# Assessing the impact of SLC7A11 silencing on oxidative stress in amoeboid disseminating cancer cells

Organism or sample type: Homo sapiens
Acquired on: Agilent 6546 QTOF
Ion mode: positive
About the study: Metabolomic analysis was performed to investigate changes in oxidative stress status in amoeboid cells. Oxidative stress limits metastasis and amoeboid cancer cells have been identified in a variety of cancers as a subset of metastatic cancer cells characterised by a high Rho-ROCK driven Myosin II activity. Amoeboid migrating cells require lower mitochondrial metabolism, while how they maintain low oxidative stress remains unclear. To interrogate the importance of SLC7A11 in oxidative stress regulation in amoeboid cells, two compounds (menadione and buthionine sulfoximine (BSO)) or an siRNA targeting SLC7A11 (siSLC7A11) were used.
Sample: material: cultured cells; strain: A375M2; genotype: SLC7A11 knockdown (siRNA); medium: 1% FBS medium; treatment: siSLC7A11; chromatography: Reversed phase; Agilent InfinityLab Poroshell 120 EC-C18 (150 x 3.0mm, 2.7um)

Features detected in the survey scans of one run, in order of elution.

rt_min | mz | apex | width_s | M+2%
10.18 | 953.181 | 6.5e3 | 7 | -
10.18 | 781.329 | 5.9e3 | 6 | -
10.18 | 783.695 | 5.9e3 | 7 | -
10.18 | 781.878 | 5.5e3 | 7 | -
10.18 | 1093.583 | 5.5e3 | 6 | -
10.18 | 716.475 | 5.3e3 | 8 | -
10.18 | 957.405 | 5.3e3 | 6 | -
10.18 | 910.043 | 5.2e3 | 4 | -
10.18 | 659.748 | 5.0e3 | 6 | -
10.18 | 1093.695 | 5.0e3 | 7 | -
10.18 | 818.944 | 5.0e3 | 7 | -
10.18 | 744.586 | 4.9e3 | 6 | -
10.18 | 972.403 | 4.8e3 | 5 | -
10.19 | 779.789 | 2.4e4 | 7 | -
10.19 | 952.403 | 2.0e4 | 7 | -
10.19 | 779.880 | 1.8e4 | 7 | -
10.19 | 857.265 | 1.7e4 | 9 | -
10.19 | 1071.579 | 1.6e4 | 8 | -
10.19 | 1071.324 | 1.6e4 | 6 | -
10.19 | 406.277 | 1.4e4 | 5 | -
10.19 | 857.165 | 1.4e4 | 7 | -
10.19 | 952.291 | 1.3e4 | 7 | -
10.19 | 859.661 | 1.2e4 | 9 | -
10.19 | 781.607 | 1.1e4 | 8 | -
10.19 | 714.975 | 1.0e4 | 7 | -
10.19 | 859.764 | 1.0e4 | 9 | -
10.19 | 1071.955 | 9.2e3 | 9 | -
10.19 | 1071.203 | 9.1e3 | 8 | -
10.19 | 996.602 | 8.3e3 | 9 | -
10.19 | 874.861 | 8.2e3 | 6 | -
10.19 | 1093.447 | 8.0e3 | 4 | -
10.19 | 857.065 | 7.6e3 | 7 | -
10.19 | 954.857 | 7.4e3 | 10 | -
10.19 | 955.283 | 7.2e3 | 10 | -
10.19 | 875.066 | 7.2e3 | 10 | -
10.19 | 1224.804 | 6.8e3 | 10 | -
10.19 | 861.765 | 6.7e3 | 11 | -
10.19 | 1093.569 | 6.4e3 | 5 | -
10.19 | 1074.322 | 6.3e3 | 5 | -
10.19 | 1074.452 | 6.3e3 | 9 | -
10.19 | 955.295 | 6.3e3 | 9 | -
10.19 | 875.160 | 6.3e3 | 10 | -
10.19 | 861.563 | 6.2e3 | 6 | -
10.19 | 716.550 | 5.9e3 | 9 | -
10.19 | 716.391 | 5.9e3 | 6 | -
10.19 | 1074.197 | 5.8e3 | 9 | -
10.19 | 954.733 | 5.7e3 | 11 | -
10.19 | 781.964 | 5.6e3 | 7 | -
10.19 | 795.602 | 5.3e3 | 7 | -
10.19 | 1071.072 | 5.1e3 | 7 | -
10.19 | 996.716 | 5.1e3 | 8 | -
10.19 | 959.958 | 5.1e3 | 5 | -
10.19 | 859.262 | 5.0e3 | 5 | -
10.19 | 906.366 | 4.7e3 | 7 | -
10.19 | 957.394 | 4.7e3 | 11 | -
10.19 | 714.388 | 4.6e3 | 8 | -
10.21 | 952.514 | 2.2e4 | 8 | -
10.21 | 830.501 | 1.4e4 | 7 | -
10.21 | 714.558 | 1.4e4 | 8 | -
10.21 | 954.957 | 1.0e4 | 7 | -
10.21 | 766.697 | 1.0e4 | 8 | -
10.21 | 781.694 | 9.8e3 | 8 | -
10.21 | 766.776 | 8.4e3 | 11 | -
10.21 | 905.911 | 8.3e3 | 11 | -
10.21 | 716.557 | 8.2e3 | 8 | -
10.21 | 1224.651 | 8.1e3 | 5 | -
10.21 | 1107.117 | 8.0e3 | 9 | -
10.21 | 857.970 | 7.7e3 | 9 | -
10.21 | 715.059 | 7.5e3 | 11 | -
10.21 | 1224.364 | 7.2e3 | 8 | -
10.21 | 906.281 | 7.1e3 | 7 | -
10.21 | 1072.074 | 6.6e3 | 9 | -
10.21 | 957.616 | 6.4e3 | 7 | -
10.21 | 905.827 | 6.2e3 | 7 | -
10.21 | 1071.210 | 6.2e3 | 7 | -
10.21 | 783.515 | 6.1e3 | 7 | -
10.21 | 996.390 | 6.0e3 | 6 | -
10.21 | 861.960 | 5.7e3 | 9 | -
10.21 | 921.999 | 5.4e3 | 50 | -
10.21 | 1245.124 | 5.0e3 | 8 | -
10.21 | 830.733 | 4.9e3 | 9 | -
10.21 | 1249.654 | 4.8e3 | 7 | -
10.21 | 1074.579 | 4.8e3 | 8 | -
10.21 | 974.504 | 4.7e3 | 4 | -
10.23 | 318.163 | 1.4e4 | 4 | -
10.23 | 830.586 | 1.3e4 | 8 | -
10.23 | 583.289 | 1.2e4 | 5 | -
10.23 | 830.417 | 1.1e4 | 7 | -
10.23 | 906.095 | 1.1e4 | 9 | -
10.23 | 608.381 | 9.1e3 | 4 | -
10.23 | 906.002 | 8.7e3 | 8 | -
10.23 | 830.339 | 8.5e3 | 6 | -
10.23 | 1071.831 | 8.2e3 | 9 | -
10.23 | 905.814 | 7.9e3 | 6 | -
10.23 | 858.064 | 7.6e3 | 6 | -
10.23 | 830.840 | 6.7e3 | 7 | -
10.23 | 766.546 | 6.6e3 | 12 | -
10.23 | 972.066 | 6.4e3 | 7 | -
10.23 | 1107.329 | 6.2e3 | 6 | -
10.23 | 767.010 | 6.2e3 | 10 | -
